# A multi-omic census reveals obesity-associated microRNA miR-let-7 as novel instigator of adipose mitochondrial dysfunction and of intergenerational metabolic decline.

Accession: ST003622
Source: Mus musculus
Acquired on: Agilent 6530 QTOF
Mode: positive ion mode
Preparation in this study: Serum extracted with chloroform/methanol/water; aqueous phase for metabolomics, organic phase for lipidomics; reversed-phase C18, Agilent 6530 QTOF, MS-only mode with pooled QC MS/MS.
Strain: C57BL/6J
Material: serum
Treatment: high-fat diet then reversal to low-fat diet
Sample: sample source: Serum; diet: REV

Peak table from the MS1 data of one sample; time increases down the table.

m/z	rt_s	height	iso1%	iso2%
159.064	136	1.2e3	-	-
180.990	136	8.2e2	-	-
222.080	136	4.1e3	-	-
85.029	136	9.7e2	-	-
263.073	136	7.6e2	-	-
184.987	137	7.8e2	-	-
110.011	137	1.8e3	-	-
151.037	137	1.1e3	-	-
183.991	137	9.1e2	-	-
249.124	137	8.3e2	-	-
260.151	137	7.4e2	-	-
154.969	138	1.3e3	-	-
178.122	138	1.2e3	-	-
130.965	138	9.1e2	-	-
130.045	139	1.0e3	-	-
90.012	139	7.0e2	-	-
157.083	139	1.5e3	-	-
924.012	139	1.4e3	-	-
117.093	139	1.1e3	-	-
135.102	139	1.6e3	-	-
61.039	139	1.5e3	-	-
223.995	139	9.9e2	-	-
64.081	139	7.1e2	-	-
370.158	140	2.4e3	23	-
464.079	140	1.4e3	-	-
243.133	140	1.7e3	-	-
224.129	140	1.1e3	-	-
144.052	140	8.8e2	-	-
184.056	141	1.3e3	-	-
186.075	141	8.9e2	-	-
174.954	141	8.8e2	-	-
419.315	141	8.6e2	-	-
217.089	141	6.9e2	-	-
221.091	141	2.4e3	-	-
153.053	141	1.1e3	-	-
183.986	141	8.8e2	-	-
142.959	142	9.0e2	-	-
223.990	142	1.0e3	-	-
144.101	142	9.7e2	-	-
274.126	142	2.5e3	-	-
127.038	143	1.3e3	-	-
252.146	143	8.3e2	-	-
291.068	143	1.1e3	-	-
109.076	143	1.1e3	-	-
225.000	143	8.6e2	-	-
216.044	143	2.1e3	-	-
943.991	143	1.4e3	-	-
199.998	143	1.0e3	-	-
194.119	143	9.6e2	-	-
149.018	144	2.8e3	-	-
233.060	144	2.2e3	-	-
188.050	144	2.0e3	-	-
266.027	144	8.9e2	-	-
83.061	144	1.2e3	-	-
147.078	144	8.7e2	-	-
59.060	144	8.1e2	-	-
147.022	144	7.2e2	-	-
223.988	144	1.0e3	-	-
151.034	144	1.0e3	-	-
224.998	144	9.7e2	-	-
72.081	144	7.4e2	-	-
218.138	145	2.2e3	-	-
262.163	145	9.0e2	-	-
184.985	145	1.1e3	-	-
154.967	145	1.1e3	-	-
349.112	145	8.0e2	-	-
90.008	145	7.9e2	-	-
160.077	146	1.9e3	-	-
224.129	146	1.4e3	-	-
178.122	146	1.1e3	-	-
223.992	146	9.9e2	-	-
207.983	146	9.1e2	-	-
174.957	146	8.5e2	-	-
116.976	147	1.3e3	-	-
142.962	147	9.0e2	-	-
152.029	147	7.6e2	-	-
156.043	147	1.6e3	-	-
146.074	148	7.3e2	-	-
142.959	148	1.2e3	-	-
194.117	148	1.1e3	-	-
959.968	148	8.3e2	-	-
241.155	148	1.7e3	-	-
184.988	148	7.7e2	-	-
181.991	148	7.3e2	-	-
137.052	148	7.0e2	-	-
259.127	149	2.2e3	-	-
98.078	149	1.1e3	-	-
61.039	149	1.6e3	-	-
101.079	149	1.1e3	-	-
159.968	149	7.0e2	-	-
315.998	150	2.4e3	-	-
207.987	150	1.0e3	-	-
441.297	150	7.1e2	-	-
156.046	150	1.5e3	-	-
117.056	150	6.9e2	-	-
469.107	150	1.3e3	-	-
174.953	150	9.7e2	-	-
469.102	151	1.0e3	-	-
181.985	151	6.9e2	-	-
122.965	151	1.4e3	-	-
209.041	151	1.5e3	-	-
257.965	151	8.0e2	-	-
258.095	152	4.0e3	-	-
144.065	152	4.0e3	-	-
87.044	152	1.6e3	-	-
389.133	152	1.1e3	-	-
419.311	152	7.3e2	-	-
183.100	152	8.9e2	-	-
367.148	152	8.9e2	-	-
130.046	152	8.5e2	-	-
103.039	152	3.1e3	-	-
218.993	152	1.3e3	-	-
119.071	153	3.4e3	-	-
147.068	153	3.0e3	-	-
218.997	153	1.3e3	-	-
196.152	153	8.7e2	-	-
142.057	153	7.2e2	-	-
45.034	153	1.1e3	-	-
235.045	153	2.5e3	-	-
60.046	153	2.0e3	-	-
90.508	153	1.3e3	-	-
83.062	153	1.2e3	-	-
64.082	153	7.4e2	-	-
133.091	154	1.8e3	-	-
95.026	154	1.1e3	-	-
130.967	154	8.5e2	-	-
72.937	154	7.7e2	-	-
924.007	154	1.3e3	-	-
196.155	154	7.4e2	-	-
227.049	155	9.6e2	-	-
190.056	155	6.9e2	-	-
149.988	155	8.6e2	-	-
169.047	156	3.7e3	-	-
230.100	156	1.4e3	-	-
223.990	156	1.2e3	-	-
147.074	156	1.2e3	-	-
242.011	156	9.5e2	-	-
186.075	156	8.0e2	-	-
249.143	157	9.7e2	-	-
243.087	157	7.8e2	-	-
88.510	157	7.7e2	-	-
224.126	157	7.9e2	-	-
145.049	157	2.1e3	-	-
151.034	157	1.1e3	-	-
207.986	157	9.9e2	-	-
138.964	157	7.5e2	-	-
263.077	157	7.3e2	-	-
140.068	158	3.8e3	-	-
156.043	158	1.4e3	-	-
183.988	158	1.3e3	-	-
204.121	158	8.1e2	-	-
136.050	158	1.8e3	-	-
96.960	158	8.3e2	-	-
110.010	159	1.3e3	-	-
139.967	159	9.5e2	-	-
181.987	159	9.0e2	-	-
101.079	159	9.8e2	-	-
144.057	159	9.8e2	-	-
146.071	159	8.5e2	-	-
419.316	159	7.8e2	-	-
127.037	159	6.9e2	-	-
959.957	159	7.4e2	-	-
156.049	160	8.9e2	-	-
224.125	160	7.6e2	-	-
108.961	160	7.0e2	-	-
174.956	161	8.2e2	-	-
201.003	161	8.5e2	-	-
149.988	161	7.5e2	-	-
159.003	162	1.0e3	-	-
194.118	162	8.9e2	-	-
61.065	162	2.5e3	-	-
207.988	162	8.8e2	-	-
42.034	162	3.6e3	-	-
179.109	162	1.5e3	-	-
180.989	162	1.1e3	-	-
119.088	162	8.2e2	-	-
417.117	163	3.6e3	-	-
290.161	163	2.8e3	-	-
193.096	163	1.1e3	-	-
159.069	163	1.1e3	-	-
117.055	163	8.0e2	-	-
327.189	163	1.2e3	-	-
102.090	163	1.0e3	-	-
161.181	163	8.3e2	-	-
239.024	163	7.6e2	-	-
277.027	163	1.1e3	-	-
133.056	163	1.0e3	-	-
148.076	163	8.1e2	-	-
146.080	163	7.3e2	-	-
221.092	164	1.6e3	-	-
115.058	164	1.1e3	-	-
257.970	164	9.0e2	-	-
199.083	164	7.5e2	-	-
142.060	164	1.2e3	-	-
416.122	164	1.9e3	-	-
184.986	164	1.2e3	-	-
140.961	164	1.0e3	-	-
151.035	165	1.4e3	-	-
383.201	165	7.1e2	-	-
98.984	166	2.0e3	-	-
